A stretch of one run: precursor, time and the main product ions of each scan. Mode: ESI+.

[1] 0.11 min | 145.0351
strong (>30%): 84.960 122.019
medium (5-30%): 102.970 121.966 120.981
weak (<5%): 97.008 56.965

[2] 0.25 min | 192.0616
strong (>30%): 128.019
medium (5-30%): 62.982 174.014 174.998 146.030 100.024 110.009 84.081 129.020 147.003
weak (<5%): 105.003 132.003 131.008 118.035 122.924 130.086 74.060

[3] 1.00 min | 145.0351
strong (>30%): 84.960 122.019
medium (5-30%): 102.970 121.966 120.981 72.081 97.008
weak (<5%): 56.965

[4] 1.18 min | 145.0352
strong (>30%): 84.960 122.019
medium (5-30%): 102.970 121.966 120.981 97.008 72.081
weak (<5%): 56.965

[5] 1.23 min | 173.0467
strong (>30%): 150.014 122.019 148.977
medium (5-30%): 130.966 149.941 132.004 125.961 107.950 131.930 149.961 89.940 99.003 90.903 146.060 84.960 156.138 149.980 131.951

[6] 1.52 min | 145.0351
strong (>30%): 84.960 122.019
medium (5-30%): 102.970 121.966 120.981 97.008
weak (<5%): 56.965 72.081

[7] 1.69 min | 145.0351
strong (>30%): 84.960 122.019
medium (5-30%): 102.970 121.966 120.981 97.008
weak (<5%): 72.081 56.965

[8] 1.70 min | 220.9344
strong (>30%): 90.977 139.075
medium (5-30%): 167.070 174.985 198.001 140.079 84.960
weak (<5%): 119.065 93.070 57.029

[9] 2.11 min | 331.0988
strong (>30%): 285.067 267.056
medium (5-30%): 149.059 56.965
weak (<5%): 308.898 286.070 303.078 74.975 120.080

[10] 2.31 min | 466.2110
strong (>30%): 443.195
medium (5-30%): 425.187 84.960 444.200 461.204
weak (<5%): 238.038 387.669 229.941 346.046 209.980

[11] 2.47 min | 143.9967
strong (>30%): 84.960 79.018 88.023 122.019
medium (5-30%): 102.970 70.013 120.024 121.966 56.965 120.981
weak (<5%): 97.008

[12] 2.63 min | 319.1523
strong (>30%): 149.060
medium (5-30%): 173.096 191.107 147.081 255.102 195.089 301.152
weak (<5%): 145.064 272.139 150.092 123.044

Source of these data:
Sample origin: Mus musculus
Instrument: Q Exactive
Preparation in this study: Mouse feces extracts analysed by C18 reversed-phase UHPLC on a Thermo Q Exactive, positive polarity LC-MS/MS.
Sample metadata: medium: high-fat diet; material: feces; genotype: Fpr1 knockout
Data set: SEED - Fpr1
Tags: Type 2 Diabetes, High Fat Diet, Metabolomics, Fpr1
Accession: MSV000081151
